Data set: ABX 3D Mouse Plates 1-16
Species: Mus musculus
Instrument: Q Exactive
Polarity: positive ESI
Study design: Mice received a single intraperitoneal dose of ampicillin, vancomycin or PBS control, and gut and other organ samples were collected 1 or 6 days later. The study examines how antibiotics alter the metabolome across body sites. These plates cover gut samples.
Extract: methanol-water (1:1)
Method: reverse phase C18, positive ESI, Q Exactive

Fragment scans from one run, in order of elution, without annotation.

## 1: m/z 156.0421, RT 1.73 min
pk 72.9374 4
pk 74.0967 24
pk 76.9616 2
pk 113.9636 9
pk 126.9561 3
pk 130.0629 12
pk 131.9742 2
pk 132.9584 10
pk 150.8993 2
pk 150.9687 13
pk 156.0423 100

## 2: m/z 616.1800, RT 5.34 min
pk 117.0910 7
pk 123.9945 8
pk 149.1154 8
pk 557.1644 38
pk 558.1625 10
pk 616.1781 100

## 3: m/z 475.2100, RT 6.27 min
pk 136.9310 6
pk 154.9416 35
pk 155.0105 7
pk 172.9522 57
pk 173.9928 3
pk 185.2082 4
pk 190.9626 13
pk 197.9834 4
pk 210.9680 30
pk 228.9783 42
pk 230.1339 4
pk 321.2101 6
pk 339.2206 16
pk 401.1773 5
pk 433.2032 18
pk 451.2142 5
pk 457.2024 16
pk 475.2141 100

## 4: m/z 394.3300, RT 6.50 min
pk 64.8824 2
pk 95.0854 4
pk 98.9844 5
pk 111.9880 3
pk 155.0105 12
pk 241.8535 3
pk 285.7496 3
pk 308.9947 3
pk 394.3291 100

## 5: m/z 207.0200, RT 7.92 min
pk 52.0753 2
pk 58.0657 2
pk 113.9638 4
pk 115.9642 100
pk 116.0528 4
pk 116.9722 3
pk 133.9747 36
pk 165.1132 11
pk 165.9906 4
pk 184.0016 12

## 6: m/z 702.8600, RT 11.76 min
pk 90.9766 56
pk 110.9141 2
pk 158.9642 55
pk 226.9516 100
pk 362.9273 10

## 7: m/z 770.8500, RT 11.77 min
pk 63.0192 1
pk 69.9241 1
pk 90.9767 50
pk 158.9642 60
pk 226.9517 100
pk 294.9390 2
pk 362.9265 12
pk 375.4107 1
pk 397.7825 1
pk 430.9157 2
pk 438.8503 1
pk 572.3439 1
pk 628.0354 1

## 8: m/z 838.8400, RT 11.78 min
pk 90.9766 46
pk 158.9641 59
pk 226.9516 100
pk 227.9550 2
pk 294.9383 3
pk 362.9265 17
pk 430.9139 9

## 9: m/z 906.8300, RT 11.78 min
pk 90.9767 48
pk 158.9642 56
pk 226.9516 100
pk 227.9549 2
pk 294.9389 4
pk 362.9264 16
pk 430.9142 10

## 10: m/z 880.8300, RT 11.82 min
pk 64.9778 40
pk 90.9767 29
pk 108.8476 5
pk 158.9640 13
pk 200.9521 100
pk 213.1539 7
pk 219.9544 6
pk 226.9508 11
pk 235.1219 7
pk 336.9285 26
pk 622.9361 6
pk 653.1930 6
pk 707.9166 6
pk 724.4222 6

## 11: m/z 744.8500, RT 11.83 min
pk 64.9776 54
pk 113.0182 6
pk 168.1986 8
pk 184.0742 7
pk 200.9523 100
pk 223.0702 7
pk 336.9306 48
pk 336.9648 7
pk 364.3486 7
pk 484.0855 7
pk 610.7120 7
pk 695.6830 8
